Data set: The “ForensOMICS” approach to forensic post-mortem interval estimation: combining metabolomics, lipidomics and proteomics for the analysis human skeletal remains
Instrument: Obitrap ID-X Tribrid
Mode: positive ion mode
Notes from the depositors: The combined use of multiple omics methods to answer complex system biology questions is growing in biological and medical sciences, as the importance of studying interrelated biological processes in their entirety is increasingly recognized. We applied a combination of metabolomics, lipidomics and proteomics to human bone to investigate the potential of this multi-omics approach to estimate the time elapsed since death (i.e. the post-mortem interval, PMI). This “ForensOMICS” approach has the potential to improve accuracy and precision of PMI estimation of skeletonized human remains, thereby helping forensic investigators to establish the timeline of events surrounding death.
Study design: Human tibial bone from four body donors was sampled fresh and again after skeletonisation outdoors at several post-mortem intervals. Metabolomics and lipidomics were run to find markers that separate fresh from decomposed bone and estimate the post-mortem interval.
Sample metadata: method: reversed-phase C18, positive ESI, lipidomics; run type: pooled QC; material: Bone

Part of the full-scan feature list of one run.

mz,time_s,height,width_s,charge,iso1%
497.271,98,5.1e5,4,-,-
424.219,99,6.9e5,4,-,-
463.229,99,6.3e5,3,-,-
517.239,99,5.8e5,3,-,-
657.366,99,5.6e5,3,-,-
519.254,99,5.3e5,5,-,-
412.220,99,5.3e5,5,-,-
437.236,99,2.1e6,3,1,30
481.262,99,1.9e6,3,-,-
525.288,99,1.3e6,3,1,30
371.228,99,1.2e6,5,-,-
569.313,99,8.4e5,2,-,-
415.254,99,5.6e5,4,-,-
367.198,99,5.2e5,5,-,-
487.361,99,5.1e5,5,-,-
453.210,100,8.2e5,3,-,-
409.184,100,8.1e5,5,-,-
376.196,100,6.3e5,5,-,-
481.242,100,5.3e5,6,-,-
497.236,100,5.1e5,6,-,-
520.314,101,8.8e5,7,-,-
419.190,101,8.4e5,5,-,-
397.208,101,5.6e5,5,-,-
476.288,102,1.4e6,6,1,23
432.262,102,1.0e6,6,-,-
358.244,102,6.6e5,3,-,-
446.296,102,5.7e5,5,-,-
402.270,102,5.7e5,5,-,-
388.236,102,5.5e5,5,-,-
447.233,102,5.4e5,5,-,-
601.875,103,9.2e5,6,-,-
645.400,103,8.1e5,6,1,29
557.347,103,1.6e6,7,2,55
579.360,103,1.2e6,7,2,85
623.387,103,1.2e6,6,2,66
377.180,103,8.6e5,6,-,-
365.158,103,7.9e5,6,-,-
355.198,103,7.0e5,8,-,-
486.327,103,6.8e5,5,-,-
667.413,103,6.6e5,5,2,83
393.191,103,5.2e5,4,-,-
442.301,104,9.1e5,9,-,-
601.374,105,1.0e6,6,-,-
964.582,105,9.7e5,7,-,-
398.275,105,9.6e5,8,-,-
1008.608,105,7.7e5,5,1,61
1052.634,105,6.8e5,3,1,51
645.902,105,6.0e5,5,-,-
535.335,105,1.1e6,9,1,29
513.823,105,9.2e5,7,-,-
491.309,106,1.2e6,8,2,62
513.321,107,1.5e6,9,-,-
675.418,107,8.9e5,7,-,-
535.836,107,8.4e5,7,2,39
354.249,107,5.4e5,7,-,-
469.296,108,1.2e6,8,2,48
447.283,108,7.5e5,8,2,60
653.405,109,1.1e6,8,2,99
362.305,109,6.2e5,6,-,-
788.478,110,2.2e6,8,1,52
700.426,110,2.1e6,7,1,50
744.452,110,2.1e6,7,1,49
832.504,110,2.0e6,8,1,48
656.400,110,1.6e6,7,1,43
876.530,110,1.6e6,8,1,46
631.392,110,1.3e6,8,2,70
920.555,110,1.1e6,8,1,45
443.233,110,1.0e6,6,1,23
675.920,110,8.4e5,6,2,66
721.355,110,7.9e5,3,-,-
765.381,110,7.5e5,4,-,-
809.407,110,7.2e5,4,-,-
1156.696,110,6.8e5,4,-,-
697.431,110,6.1e5,8,2,90
853.432,110,5.4e5,3,-,-
565.353,110,2.0e6,7,2,69
609.379,110,1.9e6,8,2,66
543.842,110,1.3e6,7,2,56
442.337,110,6.4e5,14,-,-
587.366,111,1.8e6,7,2,75
521.327,111,1.7e6,9,1,31
666.131,111,5.3e5,5,-,-
543.340,113,2.1e6,9,-,-
1068.645,113,1.5e6,2,1,63
499.314,113,1.3e6,9,-,-
1168.848,113,1.3e6,2,1,61
1112.671,113,1.2e6,2,1,54
612.374,113,1.0e6,8,-,-
568.347,113,7.8e5,7,-,-
1037.774,113,7.4e5,2,-,-
632.395,113,7.2e5,2,-,-
1125.826,113,7.2e5,8,-,-
1081.800,113,7.1e5,2,-,-
949.721,113,7.0e5,5,-,-
697.452,113,6.4e5,6,-,-
924.641,113,6.3e5,2,-,-
356.352,113,5.8e5,10,-,-
1157.703,113,5.6e5,3,-,-
1001.522,113,5.5e5,4,-,-
957.495,113,5.5e5,7,-,-
1045.548,113,4.9e5,7,-,-
521.829,113,1.3e6,7,-,-
524.322,113,6.0e5,7,-,-
778.548,115,1.5e6,4,-,-
1124.822,115,1.5e6,5,-,-
499.816,115,1.4e6,6,2,36
661.410,115,1.2e6,6,2,86
683.423,115,1.1e6,6,2,100
800.560,115,1.0e6,4,-,-
822.574,115,9.3e5,11,-,-
913.469,115,8.5e5,3,-,-
869.443,115,7.6e5,4,-,-
477.301,115,7.2e5,7,2,85
866.599,115,6.9e5,8,-,-
437.374,115,6.7e5,5,-,-
534.387,115,6.4e5,24,-,-
705.438,115,5.9e5,7,-,-
635.413,115,5.9e5,7,-,-
583.744,115,5.9e5,4,-,-
825.418,115,5.6e5,5,-,-
460.272,115,5.5e5,7,-,-
645.496,115,5.3e5,6,-,-
641.776,115,5.2e5,2,-,-
639.397,117,1.4e6,5,2,68
1172.707,117,9.6e5,3,1,42
709.445,117,5.8e5,20,-,-
557.445,117,5.6e5,5,-,-
705.938,117,5.5e5,7,-,-
1128.681,117,1.0e6,4,1,56
1097.795,117,5.2e5,9,-,-
468.389,118,2.2e6,11,1,27
512.416,118,2.1e6,13,1,28
617.384,118,1.8e6,5,2,77
573.358,118,1.8e6,6,2,67
595.371,118,1.5e6,6,2,71
551.847,118,1.1e6,6,2,52
408.369,118,1.1e6,7,1,30
452.395,118,1.0e6,9,-,-
523.001,118,5.3e5,17,-,-
380.338,118,6.3e5,8,-,-
1084.655,119,1.4e6,6,1,70
529.332,120,9.4e5,6,2,70
356.280,121,2.0e6,7,1,22
1040.629,121,1.7e6,7,1,68
551.345,121,1.5e6,6,-,-
558.419,121,1.4e6,8,1,31
602.443,121,1.3e6,17,-,-
478.322,121,1.3e6,2,-,-
527.435,121,1.1e6,9,-,-
496.421,121,1.1e6,10,-,-
513.889,121,1.1e6,6,-,-
622.104,121,1.0e6,15,-,-
502.348,121,1.0e6,4,2,57
480.335,121,9.9e5,5,-,-
604.384,121,9.5e5,5,1,52
524.360,121,8.5e5,5,2,32
636.446,121,7.9e5,13,-,-
378.358,121,7.2e5,7,-,-
569.069,121,7.2e5,3,-,-
632.415,121,6.9e5,5,1,52
617.464,121,6.6e5,6,-,-
452.358,121,6.4e5,2,-,-
357.311,121,6.4e5,3,-,-
597.751,121,6.3e5,18,-,-
537.676,121,6.1e5,6,-,-
710.457,121,6.1e5,6,1,64
418.353,121,5.9e5,9,-,-
395.363,121,5.7e5,7,-,-
382.296,121,5.6e5,9,-,-
364.342,121,5.4e5,7,-,-
943.638,121,5.4e5,4,-,-
353.269,121,5.3e5,14,-,-
612.519,121,5.1e5,6,-,-
572.434,123,2.0e6,9,1,21
997.606,123,1.9e6,5,1,36
584.358,123,1.3e6,5,1,38
470.368,123,1.1e6,5,-,-
514.394,123,1.0e6,6,-,-
466.410,123,9.7e5,7,-,-
942.635,123,9.7e5,4,-,-
422.384,123,9.6e5,7,-,-
924.139,123,9.4e5,6,-,-
665.420,123,8.3e5,12,-,-
368.316,123,8.0e5,7,-,-
1081.800,123,7.6e5,8,1,38
1096.792,123,7.5e5,6,-,-
687.432,123,7.3e5,13,-,-
510.436,123,7.1e5,6,-,-
753.471,123,6.9e5,9,-,-
540.447,123,6.8e5,20,1,31
1140.818,123,6.6e5,6,1,60
637.115,123,5.7e5,4,-,-
986.661,123,5.6e5,4,-,-
797.998,123,5.1e5,12,-,-
854.582,123,2.1e6,5,1,49
836.087,123,1.9e6,17,-,-
858.100,123,1.7e6,7,2,54
898.608,123,1.4e6,5,1,51
1124.823,123,1.2e6,6,1,68
902.126,123,9.8e5,6,1,30
